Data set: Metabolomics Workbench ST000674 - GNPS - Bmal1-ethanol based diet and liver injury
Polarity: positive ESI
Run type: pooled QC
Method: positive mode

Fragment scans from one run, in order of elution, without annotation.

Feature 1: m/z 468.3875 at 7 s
mz: [468.3911, 283.1752, 451.3673, 133.0862, 177.1096, 89.0624]
intensity: [100, 56, 18, 10, 7, 4]

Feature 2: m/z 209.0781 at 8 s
mz: [209.0764, 149.0247, 126.0990]
intensity: [100, 33, 3]

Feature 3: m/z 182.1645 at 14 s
mz: [164.0768, 122.0656, 99.0895, 136.0816, 84.0834, 123.0861, 165.0594, 101.1034, 119.0566, 147.0502, 59.0658, 137.0659, 140.0815, 92.0454]
intensity: [100, 26, 25, 25, 22, 19, 18, 15, 15, 15, 12, 11, 10, 7]

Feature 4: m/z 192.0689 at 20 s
mz: [144.0673, 150.0567, 192.0666, 146.0644, 104.0538, 61.0135, 133.0335, 174.0571, 56.0524, 98.0579, 68.0542, 133.0486, 102.0578, 56.0575]
intensity: [100, 98, 77, 68, 63, 56, 51, 43, 33, 23, 11, 9, 8, 8]

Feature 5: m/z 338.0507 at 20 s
mz: [179.0399, 177.0446, 285.0489, 232.0390, 71.0399, 124.0422, 230.0457, 88.0634, 194.0694, 141.0669, 283.0572, 338.0497, 303.2094, 105.0893]
intensity: [100, 91, 46, 30, 21, 17, 17, 17, 14, 12, 10, 9, 9, 5]

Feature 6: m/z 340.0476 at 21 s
mz: [179.0386, 181.0375, 177.0448, 305.1168, 88.0676, 71.0396, 287.0408, 126.0312, 232.0440, 73.0395, 141.0630, 217.1051, 173.0844, 285.0461]
intensity: [100, 37, 22, 22, 18, 17, 15, 15, 13, 13, 11, 11, 9, 9]

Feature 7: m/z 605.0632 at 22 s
mz: [440.9006, 365.1047, 522.9712, 269.0012, 307.0473, 424.8791, 463.0084, 424.9583, 545.0823, 299.0108, 440.9745, 425.0595, 227.9483, 298.9975]
intensity: [100, 91, 91, 78, 70, 65, 46, 44, 37, 37, 33, 33, 32, 27]

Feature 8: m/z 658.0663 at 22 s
mz: [641.3019, 541.9645, 361.8353, 576.0062, 169.9876, 186.9971, 500.1714]
intensity: [100, 41, 33, 32, 29, 12, 10]

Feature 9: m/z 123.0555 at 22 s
mz: [123.0516, 80.0484, 78.0328, 53.0401, 106.0252, 96.0425, 51.0247]
intensity: [100, 43, 19, 7, 3, 3, 2]

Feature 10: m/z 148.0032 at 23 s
mz: [148.0026, 84.0454, 130.0498, 130.1029, 60.0853, 102.0581, 89.0423, 56.0547, 102.0495, 107.0002, 87.9845]
intensity: [100, 43, 22, 13, 12, 11, 11, 8, 7, 5, 4]

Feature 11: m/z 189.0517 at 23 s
mz: [189.0529, 114.8925, 112.8954, 154.0000, 128.1119, 104.9873]
intensity: [100, 25, 10, 5, 4, 1]

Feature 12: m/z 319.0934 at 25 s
mz: [319.0942, 138.9379, 136.9404, 220.9405, 236.9150, 218.9431, 274.9102, 234.9147, 122.9240, 94.9297, 220.8988]
intensity: [100, 61, 37, 33, 17, 16, 4, 4, 3, 3, 3]

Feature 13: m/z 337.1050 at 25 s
mz: [337.1043, 138.9374, 238.9151, 236.9142, 136.9385, 255.0972, 172.9087, 277.0151, 276.9082, 292.8855, 194.8936, 276.8882, 140.9376, 178.8700]
intensity: [100, 16, 15, 12, 10, 5, 4, 4, 3, 3, 3, 3, 2, 2]

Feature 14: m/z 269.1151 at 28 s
mz: [269.1149, 137.0455, 251.1942, 186.9908, 224.1062, 104.9947, 254.0995, 225.0966, 241.1389, 239.0779, 183.0881, 252.1307, 252.1515, 226.1204]
intensity: [100, 10, 8, 6, 6, 4, 3, 3, 3, 3, 2, 2, 2, 2]

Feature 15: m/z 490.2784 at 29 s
mz: [104.1080, 473.2134, 455.1485, 419.2969, 102.1262]
intensity: [100, 6, 6, 4, 4]

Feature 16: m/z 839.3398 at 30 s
mz: [453.1677, 425.1365, 839.3384]
intensity: [100, 49, 14]

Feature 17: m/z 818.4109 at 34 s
mz: [415.2119, 432.2383, 387.1805, 818.4094, 404.2072, 119.0859, 281.1383, 135.0804]
intensity: [100, 43, 28, 20, 14, 11, 6, 3]

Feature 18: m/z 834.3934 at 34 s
mz: [415.2133, 432.2364, 387.1759, 420.2100, 453.1674, 404.2027, 420.2320, 119.0840, 297.1380, 431.2039, 448.2291, 403.1778, 419.2509, 281.1412]
intensity: [100, 41, 29, 22, 18, 15, 11, 11, 11, 10, 10, 10, 7, 6]

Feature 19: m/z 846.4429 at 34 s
mz: [415.2100, 432.2365, 846.4381, 119.0856, 281.1384, 135.0805, 397.2012, 295.1180]
intensity: [100, 47, 18, 14, 12, 6, 4, 4]

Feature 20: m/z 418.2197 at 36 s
mz: [418.2203, 119.0870, 120.0892, 401.1902, 121.0936, 105.0684, 297.1243, 135.0839, 133.0675, 122.0987, 136.0828, 121.0627, 91.0543, 88.1179]
intensity: [100, 48, 44, 18, 16, 5, 5, 4, 4, 4, 4, 3, 2, 2]

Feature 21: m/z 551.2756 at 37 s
mz: [551.2776, 137.0710, 415.2109, 453.1705, 119.0868, 136.0874, 281.1373, 135.0809]
intensity: [100, 58, 31, 30, 14, 8, 3, 3]

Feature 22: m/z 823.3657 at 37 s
mz: [437.1936, 409.1616, 823.3694]
intensity: [100, 26, 26]

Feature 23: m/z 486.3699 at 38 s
mz: [486.3653, 371.2286, 440.3231, 469.3418, 119.0829, 100.1136, 469.3136, 468.3021, 133.0830, 89.0629, 177.1101, 57.0745, 88.1142]
intensity: [100, 25, 24, 18, 8, 8, 6, 6, 4, 4, 3, 2, 1]

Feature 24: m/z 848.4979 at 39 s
mz: [416.2153, 415.2117, 417.2186, 433.2422, 432.2380, 434.2444, 119.0863, 120.0894, 281.1386, 282.1425, 135.0807]
intensity: [100, 70, 69, 45, 33, 32, 16, 7, 6, 5, 5]

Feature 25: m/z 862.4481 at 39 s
mz: [415.2103, 432.2371, 862.4386, 431.2057, 297.1342, 119.0858, 448.2261, 135.0818, 281.1357, 295.1252]
intensity: [100, 39, 28, 23, 19, 11, 9, 4, 4, 3]

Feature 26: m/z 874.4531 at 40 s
mz: [460.2683, 415.2113, 443.2049, 874.4454, 119.0860, 432.2364]
intensity: [100, 34, 12, 8, 6, 5]

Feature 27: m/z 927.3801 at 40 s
mz: [513.1771, 927.3818, 867.3622, 453.1605]
intensity: [100, 46, 20, 13]

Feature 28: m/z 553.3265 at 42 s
mz: [139.1236, 455.1703, 553.3270, 137.0728, 536.1626, 536.2186, 417.2241, 536.1304, 138.0736, 139.0916, 517.3256, 491.1211, 120.0883, 453.1609]
intensity: [100, 49, 43, 36, 21, 20, 17, 17, 14, 13, 12, 11, 11, 11]

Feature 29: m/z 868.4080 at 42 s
mz: [453.1666, 454.1713]
intensity: [100, 97]

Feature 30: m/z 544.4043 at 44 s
mz: [544.4075, 527.3857, 484.1141, 415.2539, 484.1692, 438.1926, 130.1045, 129.1030, 133.0853, 268.2219, 437.1957, 396.2866, 88.1151, 422.1091]
intensity: [100, 44, 23, 15, 13, 10, 10, 8, 8, 7, 7, 7, 5, 4]

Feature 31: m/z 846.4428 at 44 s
mz: [415.2101, 432.2368, 846.4371, 119.0859, 281.1387, 135.0809, 397.2016]
intensity: [100, 37, 13, 12, 11, 5, 3]

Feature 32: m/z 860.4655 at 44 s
mz: [429.2259, 446.2523, 415.2105, 860.4546, 432.2372, 119.0863, 437.1906, 133.1024, 438.1944, 281.1390, 474.2779, 473.2698]
intensity: [100, 50, 45, 38, 22, 12, 7, 7, 5, 5, 4, 3]

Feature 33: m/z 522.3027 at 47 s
mz: [522.3066, 449.1505, 393.0861, 346.2758, 337.0207, 505.2193, 437.1914, 385.1623, 119.0488, 505.3404, 440.2122, 260.9939, 460.1606, 505.2445]
intensity: [100, 71, 36, 24, 11, 9, 9, 5, 5, 4, 4, 3, 3, 3]

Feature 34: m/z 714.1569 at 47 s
mz: [654.1299, 714.1495, 610.1411, 672.1389, 537.1166]
intensity: [100, 55, 21, 9, 4]

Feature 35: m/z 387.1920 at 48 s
mz: [387.1925, 331.1315, 370.1858, 314.1216, 175.0146, 313.1140, 275.0728, 231.0774, 327.0795, 257.0531, 83.0476, 129.0696, 133.0609]
intensity: [100, 92, 75, 64, 39, 13, 9, 8, 6, 4, 4, 4, 3]

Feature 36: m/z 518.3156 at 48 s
mz: [415.2107, 501.2827, 119.0856, 135.0794, 132.1404, 477.1329, 133.0634, 281.1422, 501.2435, 103.0847, 104.0722, 416.2115, 165.0772, 107.0866]
intensity: [100, 48, 41, 13, 10, 9, 6, 6, 5, 4, 4, 4, 3, 3]

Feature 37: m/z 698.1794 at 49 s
mz: [638.1572, 698.1780, 594.1685, 521.1400, 656.1702]
intensity: [100, 45, 20, 15, 7]

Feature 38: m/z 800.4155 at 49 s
mz: [415.2122, 369.1822, 386.2103, 432.2376, 800.4133, 313.1187, 119.0865, 617.1812, 740.1889, 135.0803, 281.1409, 616.1682]
intensity: [100, 52, 28, 25, 18, 14, 10, 5, 5, 5, 5, 4]

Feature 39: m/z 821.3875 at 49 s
mz: [437.1931, 407.1830, 821.3845, 453.1678]
intensity: [100, 74, 37, 19]

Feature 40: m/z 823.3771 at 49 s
mz: [437.1927, 409.1675, 823.3736, 616.1744, 438.1941, 439.1955, 408.1877, 407.1854, 617.1865, 453.1632]
intensity: [100, 47, 42, 25, 9, 9, 6, 5, 4, 3]

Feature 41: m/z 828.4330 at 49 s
mz: [414.2292, 397.2013, 828.4348, 415.2112, 119.0856, 263.1261, 460.2722, 432.2323, 616.1744, 437.1991]
intensity: [100, 79, 23, 21, 15, 12, 10, 9, 7, 3]

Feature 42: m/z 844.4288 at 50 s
mz: [415.2123, 413.1947, 616.1752, 844.4297, 432.2381, 279.1219, 460.2733, 430.2515, 617.1665, 430.2276, 617.1869, 119.0863, 281.1400, 263.1267]
intensity: [100, 72, 48, 33, 25, 20, 17, 16, 15, 15, 11, 11, 10, 10]

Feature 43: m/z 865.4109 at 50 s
mz: [451.2096, 865.4110, 437.1960, 453.1652, 451.1553, 616.1800]
intensity: [100, 29, 19, 15, 10, 4]

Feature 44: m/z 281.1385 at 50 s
mz: [133.0658, 281.1405, 135.0818, 107.0884, 105.0714, 147.0658, 160.9970, 100.9737, 98.9770, 69.0377, 57.0360, 119.0874, 91.0581, 55.0551]
intensity: [100, 87, 44, 17, 17, 9, 9, 7, 6, 5, 4, 4, 4, 4]

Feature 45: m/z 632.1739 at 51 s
mz: [632.1713, 560.1456, 614.1754, 615.1921, 573.1527, 570.1750, 616.1851, 557.1586, 588.1835, 572.1567, 559.1364, 511.1587, 604.1771, 573.1828]
intensity: [100, 11, 11, 10, 9, 8, 6, 5, 5, 4, 4, 3, 2, 2]

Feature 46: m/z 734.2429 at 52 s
mz: [616.1755, 638.1592, 674.2254, 594.1660, 521.1386, 734.2517, 656.1616]
intensity: [100, 75, 19, 15, 10, 7, 3]

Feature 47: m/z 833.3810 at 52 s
mz: [419.1812, 833.3826, 437.1957, 616.1713, 617.1703, 773.0879]
intensity: [100, 26, 21, 11, 9, 4]

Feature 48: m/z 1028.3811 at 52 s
mz: [614.1808, 1028.3804, 616.1733]
intensity: [100, 23, 14]

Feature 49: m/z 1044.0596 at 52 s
mz: [616.1760, 1044.0621, 614.1807]
intensity: [100, 23, 15]

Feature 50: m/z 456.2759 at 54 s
mz: [88.1146, 59.0637, 119.0875, 439.2293, 156.1372, 337.2085, 397.1926, 60.0620, 371.2390, 330.9359, 358.9591, 156.1486, 135.0798, 59.0735]
intensity: [100, 41, 34, 29, 28, 22, 15, 13, 12, 11, 9, 8, 7, 7]

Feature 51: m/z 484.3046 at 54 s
mz: [484.3040, 88.1136, 100.1146, 425.1152, 251.1343]
intensity: [100, 38, 3, 1, 1]

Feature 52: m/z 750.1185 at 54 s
mz: [750.1149, 654.1293, 610.1414, 617.1779, 672.1430, 616.1777, 614.1805, 437.1870, 438.2032]
intensity: [100, 85, 23, 10, 6, 4, 3, 3, 3]

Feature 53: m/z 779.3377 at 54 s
mz: [437.1927, 365.1364, 779.3383, 617.1786, 616.1720, 618.1847, 719.2465, 675.2330]
intensity: [100, 74, 30, 23, 12, 5, 5, 4]

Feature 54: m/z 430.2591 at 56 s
mz: [430.2590, 133.0653, 251.1291, 88.1141, 413.2007, 385.2062, 279.1224, 395.1865, 415.2439, 119.0853, 367.1874, 115.0754, 133.0993, 413.2501]
intensity: [100, 71, 53, 47, 19, 15, 10, 6, 6, 4, 3, 3, 3, 3]

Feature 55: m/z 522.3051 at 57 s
mz: [449.1464, 522.3059, 505.2222, 393.0876, 346.2743, 265.1082, 385.1569, 337.0207, 105.0729, 119.0471, 260.9905, 479.2116, 393.0711, 194.0658]
intensity: [100, 85, 57, 45, 29, 14, 13, 13, 12, 10, 10, 8, 6, 4]

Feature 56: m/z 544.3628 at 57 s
mz: [484.1231, 88.1141, 184.0716, 457.2966, 425.1050, 440.1248, 440.1446, 185.0752, 469.0831, 422.1180, 469.0942, 527.3801, 412.1350, 486.1362]
intensity: [100, 62, 26, 18, 17, 16, 16, 16, 16, 15, 11, 10, 10, 9]

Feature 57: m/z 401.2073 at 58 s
mz: [401.2094, 88.1137, 59.0640, 341.0916, 89.1167, 133.0635, 160.1225, 187.1099, 188.1134, 384.1997, 234.1224, 120.0872, 134.0686, 345.1342]
intensity: [100, 59, 56, 28, 25, 14, 12, 12, 12, 11, 10, 7, 7, 7]

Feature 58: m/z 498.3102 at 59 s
mz: [498.3063, 322.2764, 438.1928, 305.2436, 305.2555, 102.1290, 372.9718, 194.0632, 344.9492, 481.3589, 230.2448, 437.1969, 269.2361, 100.1151]
intensity: [100, 29, 19, 11, 8, 7, 7, 6, 5, 5, 4, 3, 3, 3]

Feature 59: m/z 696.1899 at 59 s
mz: [636.1631, 696.1825, 592.1750, 654.1673, 519.1418, 660.1187, 496.1540]
intensity: [100, 52, 28, 12, 10, 4, 3]

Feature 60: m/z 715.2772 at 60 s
mz: [655.1296, 616.1761, 611.1420, 654.1251, 614.1768, 673.1329, 715.2835, 617.1725]
intensity: [100, 53, 15, 7, 7, 7, 6, 5]

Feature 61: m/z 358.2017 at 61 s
mz: [358.2032, 341.0930, 313.1430, 149.0255, 91.0559, 205.0827, 229.0410, 239.0627, 341.2440]
intensity: [100, 65, 27, 16, 8, 8, 5, 5, 2]

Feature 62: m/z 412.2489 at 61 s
mz: [412.2501, 100.1142, 395.1808, 83.0878, 88.1113, 371.1617, 278.2465, 395.3099, 215.1703, 130.0517, 182.1386]
intensity: [100, 84, 6, 5, 5, 4, 3, 3, 3, 3, 3]

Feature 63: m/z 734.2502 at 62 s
mz: [616.1762, 638.1591, 674.2279, 594.1697, 521.1422, 734.2488, 656.1698]
intensity: [100, 62, 17, 14, 8, 7, 4]

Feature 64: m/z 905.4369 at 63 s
mz: [616.1747, 845.4154, 905.4238, 617.1802]
intensity: [100, 15, 13, 8]

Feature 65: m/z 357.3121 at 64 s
mz: [357.3151, 59.0639, 284.1091, 340.1819, 340.1678, 227.0460, 129.0666, 228.0595, 228.0461, 322.2632, 283.1121, 340.2446, 133.0663, 294.1979]
intensity: [100, 82, 62, 43, 29, 24, 22, 22, 20, 12, 11, 9, 8, 6]

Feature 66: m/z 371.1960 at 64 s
mz: [59.0643, 371.1966, 315.1352, 353.2126, 268.2634, 145.0982, 185.1360, 354.2585, 157.0988]
intensity: [100, 94, 8, 8, 7, 6, 5, 3, 3]

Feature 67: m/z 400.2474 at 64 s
mz: [88.1136, 400.2464, 233.1163, 133.0654, 187.1113, 337.1823, 88.0779, 159.1182, 383.1842, 382.2698, 157.1010, 300.1656, 249.1110, 199.0725]
intensity: [100, 60, 25, 23, 12, 8, 7, 7, 6, 5, 5, 4, 4, 3]

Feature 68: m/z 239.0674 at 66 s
mz: [155.0456, 163.0783, 127.0822, 197.0925, 179.0848, 170.0809, 105.0335, 180.9729, 154.0845, 127.0489]
intensity: [100, 82, 72, 68, 57, 42, 33, 29, 13, 12]

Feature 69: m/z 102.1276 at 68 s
mz: [60.0478, 102.1296, 60.0848, 58.0681, 74.0999]
intensity: [100, 93, 14, 9, 5]

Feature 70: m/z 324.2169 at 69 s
mz: [324.2153, 149.0245, 279.1599, 205.0855, 279.0938, 223.1054, 131.0834, 95.0791, 123.0835, 135.1167, 149.1312, 119.0860, 223.0907, 207.1448]
intensity: [100, 53, 38, 22, 11, 7, 5, 4, 4, 3, 2, 2, 2, 2]

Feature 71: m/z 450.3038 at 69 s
mz: [433.1645, 194.0661, 415.2835, 367.1784, 257.2517, 239.2410, 159.0277, 158.0396, 141.0148, 141.0254, 433.1973, 415.2617, 257.2376, 274.2751]
intensity: [100, 66, 30, 19, 18, 17, 15, 15, 13, 12, 10, 10, 10, 6]

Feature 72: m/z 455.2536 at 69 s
mz: [455.2537, 59.0635, 384.2942, 384.3338, 366.3195, 402.3122, 120.0885, 199.0183, 402.2992, 133.0680, 420.3181]
intensity: [100, 42, 5, 5, 5, 4, 2, 2, 2, 2, 1]

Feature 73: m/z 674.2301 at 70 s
mz: [614.1813, 616.1768, 674.2290, 555.1683, 557.1611]
intensity: [100, 56, 10, 5, 4]

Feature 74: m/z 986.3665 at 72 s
mz: [616.1755, 986.3675]
intensity: [100, 25]

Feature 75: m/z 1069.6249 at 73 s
mz: [544.3392, 568.3397, 1069.6229, 184.0731]
intensity: [100, 99, 95, 17]

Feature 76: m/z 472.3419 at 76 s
mz: [472.3411, 455.2445, 119.0856, 133.0674, 303.1616, 145.1012, 437.3228, 423.3164, 129.0625, 85.0286]
intensity: [100, 42, 13, 2, 2, 2, 2, 2, 1, 1]

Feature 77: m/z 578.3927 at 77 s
mz: [520.3394, 184.0727, 578.3917, 502.3322]
intensity: [100, 42, 14, 6]

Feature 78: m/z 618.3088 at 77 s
mz: [559.1674, 618.3084, 558.2930, 500.1559, 558.1649, 502.2624, 319.1931, 455.1855, 499.2138, 557.1595, 104.1076]
intensity: [100, 98, 16, 13, 10, 9, 9, 8, 5, 5, 5]

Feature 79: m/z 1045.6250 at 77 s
mz: [544.3392, 1045.6215, 520.3392, 184.0728, 568.3356, 543.3299]
intensity: [100, 81, 77, 17, 5, 3]

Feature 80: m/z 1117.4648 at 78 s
mz: [1117.4625, 616.1757, 1099.2887, 757.1954]
intensity: [100, 57, 10, 2]

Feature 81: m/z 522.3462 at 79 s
mz: [522.3455, 184.0731, 185.0766, 186.0774, 504.3338, 125.0000]
intensity: [100, 42, 19, 14, 6, 2]

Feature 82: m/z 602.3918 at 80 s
mz: [544.3378, 184.0728, 602.3899, 526.3298, 479.1830]
intensity: [100, 32, 15, 3, 3]

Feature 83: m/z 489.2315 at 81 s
mz: [489.2285, 59.0637, 472.2736, 416.2192, 250.1155, 59.0717, 105.0775, 119.0873, 134.0658, 133.0630, 135.0790, 120.0877, 281.1388, 431.1758]
intensity: [100, 18, 11, 7, 4, 3, 2, 2, 2, 2, 2, 2, 2, 1]

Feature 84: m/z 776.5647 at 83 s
mz: [776.5731, 617.1797, 591.3569, 616.1748, 133.0870, 177.1122, 759.5447, 716.2900, 716.2581, 89.0611, 221.1400, 265.1687, 758.4117]
intensity: [100, 17, 12, 8, 2, 2, 2, 2, 2, 1, 1, 1, 1]

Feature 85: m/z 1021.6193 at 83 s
mz: [520.3392, 1021.6248, 544.3385, 184.0722]
intensity: [100, 50, 13, 5]

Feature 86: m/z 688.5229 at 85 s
mz: [688.5204, 503.3079, 629.3440, 133.0862, 505.3474, 628.1964, 177.1133, 671.4949, 616.1795, 89.0621, 459.2851, 221.1373, 309.1907, 415.2518]
intensity: [100, 20, 6, 5, 4, 4, 3, 3, 2, 2, 1, 1, 1, 1]

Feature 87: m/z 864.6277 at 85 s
mz: [864.6235, 636.1611, 679.4059, 592.1712, 519.1330, 568.3381, 654.1691, 133.0845, 542.3119, 177.1124, 803.3918]
intensity: [100, 38, 9, 6, 2, 2, 2, 2, 2, 2, 2]

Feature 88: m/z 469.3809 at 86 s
mz: [349.1690, 469.3841, 409.1797, 264.2143, 59.0656, 452.2535, 452.3154, 415.3742, 409.2298, 284.1823, 283.1672, 433.3783, 184.0731, 243.1343]
intensity: [100, 77, 14, 12, 12, 10, 10, 6, 6, 5, 5, 4, 4, 3]

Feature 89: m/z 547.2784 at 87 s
mz: [184.0740, 185.0772, 529.3513, 547.2787, 125.0006]
intensity: [100, 25, 8, 5, 4]

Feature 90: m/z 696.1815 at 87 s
mz: [636.1624, 592.1787, 519.1405, 654.1814]
intensity: [100, 20, 15, 5]

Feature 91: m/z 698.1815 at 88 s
mz: [638.1597, 698.1815, 594.1693, 521.1417, 656.1699]
intensity: [100, 46, 20, 12, 6]
